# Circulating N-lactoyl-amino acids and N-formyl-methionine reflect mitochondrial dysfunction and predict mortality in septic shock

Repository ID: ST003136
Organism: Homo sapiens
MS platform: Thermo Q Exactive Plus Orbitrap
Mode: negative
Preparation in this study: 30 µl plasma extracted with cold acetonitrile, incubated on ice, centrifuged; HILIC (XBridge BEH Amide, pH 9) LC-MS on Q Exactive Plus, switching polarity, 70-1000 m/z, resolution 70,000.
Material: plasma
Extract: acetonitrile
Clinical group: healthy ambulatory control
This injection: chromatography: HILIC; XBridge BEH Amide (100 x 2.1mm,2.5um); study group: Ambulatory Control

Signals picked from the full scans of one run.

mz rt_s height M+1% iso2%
606.864 328 1.5e5 - -
338.969 328 1.2e5 - -
392.938 328 9.9e4 - -
115.984 328 9.0e4 - -
97.965 328 8.8e4 - -
214.049 328 8.5e4 - -
134.036 328 4.0e4 - -
452.902 329 8.6e5 - -
588.834 329 7.9e5 11 45
490.857 329 6.7e5 - -
744.854 329 6.5e5 - -
550.878 329 6.0e5 18 41
454.919 329 5.0e5 15 -
434.948 329 4.6e5 - -
784.788 329 4.6e5 26 51
108.013 329 4.4e5 - -
205.989 329 4.2e5 - -
433.907 329 3.8e5 - -
256.947 329 3.7e5 - -
394.878 329 3.4e5 - -
237.953 329 3.1e5 - -
746.853 329 3.1e5 - -
882.766 329 2.2e5 - -
532.925 329 2.1e5 - -
884.762 329 1.8e5 - -
531.884 329 1.7e5 - -
230.043 329 1.4e5 - -
293.919 329 1.2e5 - -
134.944 329 1.1e5 - -
294.960 329 1.1e5 - -
122.960 329 8.8e4 - -
534.884 329 8.4e4 - -
534.923 329 8.3e4 - -
510.884 329 8.2e4 - -
644.800 329 7.9e4 - -
435.905 329 7.8e4 - -
438.904 329 6.6e4 - -
982.737 329 6.1e4 - -
97.977 330 5.2e5 - -
356.940 330 4.2e5 - -
604.866 330 3.9e5 - -
354.925 330 3.7e5 - -
160.968 330 2.5e5 - -
552.896 330 2.4e5 - -
454.900 330 2.3e5 - -
492.856 330 2.2e5 - -
187.109 330 2.0e5 - -
650.853 330 2.0e5 - -
842.830 330 1.6e5 - -
171.006 330 1.5e5 - -
412.908 330 1.4e5 - -
240.952 330 1.3e5 - -
258.964 330 1.2e5 - -
242.044 330 1.2e5 - -
285.086 330 1.2e5 - -
690.809 330 1.1e5 - -
158.069 330 1.1e5 - -
844.828 330 9.9e4 - -
340.927 330 9.3e4 - -
199.038 330 9.0e4 - -
980.744 330 8.9e4 - -
130.931 330 6.1e4 - -
577.926 331 6.1e5 - -
440.948 331 5.6e5 - -
582.934 331 4.5e5 - -
678.912 331 4.4e5 - -
169.002 331 3.9e5 - -
437.938 331 3.9e5 - -
187.997 331 3.2e5 - -
484.938 331 3.0e5 - -
579.924 331 2.9e5 - -
436.906 331 2.6e5 - -
675.902 331 2.5e5 - -
257.055 331 2.1e5 - -
718.848 331 2.0e5 - -
516.993 331 1.9e5 - -
190.024 331 1.8e5 - -
260.065 331 1.7e5 - -
144.067 331 1.7e5 - -
344.969 331 1.6e5 - -
522.894 331 1.3e5 - -
442.946 331 1.1e5 - -
88.013 331 1.1e5 - -
219.051 331 1.0e5 - -
715.838 331 9.5e4 - -
391.896 331 9.5e4 - -
816.824 331 9.3e4 - -
155.923 331 8.9e4 - -
369.007 331 8.1e4 - -
636.903 331 7.6e4 - -
511.985 333 8.1e5 - -
172.012 333 7.7e5 - -
316.031 333 7.0e5 - -
319.041 333 6.9e5 - -
514.995 333 6.5e5 - -
157.001 333 5.7e5 - -
191.007 333 5.5e5 - -
339.961 333 5.5e5 - -
271.114 333 4.8e5 - -
170.043 333 4.8e5 - -
147.017 333 3.6e5 - -
175.012 333 3.6e5 - -
170.033 333 3.3e5 - -
410.998 333 3.2e5 - -
92.048 333 3.0e5 - -
612.973 333 2.9e5 - -
326.939 333 2.7e5 - -
609.963 333 2.6e5 - -
424.917 333 2.6e5 - -
244.994 333 2.6e5 - -
268.104 333 2.6e5 - -
538.925 333 2.5e5 - -
172.002 333 2.3e5 - -
219.038 333 2.3e5 - -
323.930 333 2.2e5 - -
419.016 333 2.0e5 - -
144.007 333 2.0e5 - -
313.021 333 2.0e5 - -
89.038 333 1.8e5 - -
620.871 333 1.8e5 - -
241.984 333 1.3e5 - -
582.914 333 1.2e5 - -
119.046 333 1.1e5 - -
491.860 333 8.7e4 - -
509.890 333 6.9e4 - -
256.237 333 4.4e4 - -
168.078 334 8.1e5 10 -
260.076 334 6.2e5 - -
263.094 334 4.2e5 - -
277.134 334 3.9e5 - -
257.066 334 3.9e5 - -
156.923 334 3.8e5 - -
132.947 334 3.3e5 - -
260.084 334 2.4e5 - -
274.124 334 2.2e5 - -
356.923 334 9.8e4 - -
314.931 334 7.9e4 - -
141.955 334 6.2e4 - -
258.945 334 5.1e4 - -
266.055 335 4.2e5 - -
116.978 335 2.8e5 - -
326.016 335 2.4e5 - -
156.962 335 2.3e5 - -
127.051 335 2.0e5 - -
233.056 335 1.3e5 - -
453.906 335 9.9e4 - -
364.033 335 8.8e4 - -
546.824 335 8.1e4 - -
201.124 336 3.2e5 - -
157.011 336 2.9e5 - -
145.062 336 2.0e5 - -
214.956 336 1.8e5 - -
214.023 336 1.1e5 - -
197.093 336 8.5e4 - -
97.965 336 8.3e4 - -
352.868 336 7.2e4 - -
132.020 336 6.5e4 - -
100.004 336 5.1e4 - -
110.036 336 4.7e4 - -
271.070 337 7.5e5 - -
350.869 337 2.7e5 - -
221.031 337 2.4e5 - -
265.075 337 1.8e5 - -
296.882 337 1.5e5 - -
448.847 337 1.2e5 - -
267.091 337 1.2e5 - -
215.015 337 1.1e5 - -
156.963 337 1.1e5 - -
120.017 337 8.5e4 - -
192.958 337 5.9e4 - -
147.947 337 5.1e4 - -
127.015 337 5.1e4 - -
209.030 337 4.7e4 - -
252.893 338 4.7e5 - -
155.046 338 3.4e5 - -
286.060 338 2.2e5 - -
150.023 338 2.2e5 - -
214.960 338 1.8e5 - -
99.009 338 1.8e5 - -
394.859 338 1.7e5 - -
314.005 338 1.7e5 - -
177.041 338 1.5e5 - -
292.081 338 1.4e5 - -
394.955 338 1.3e5 - -
254.891 338 1.2e5 - -
411.982 338 1.2e5 - -
199.013 338 1.1e5 - -
131.083 338 8.9e4 - -
211.049 338 7.8e4 - -
168.024 338 5.6e4 - -
105.019 339 8.7e5 - -
199.001 339 6.9e5 - -
327.153 339 5.9e5 9 -
318.096 339 5.4e5 - -
203.104 339 3.4e5 - -
212.160 339 3.1e5 - -
253.984 339 2.8e5 - -
197.033 339 2.8e5 - -
330.107 339 2.0e5 - -
296.978 339 1.3e5 - -
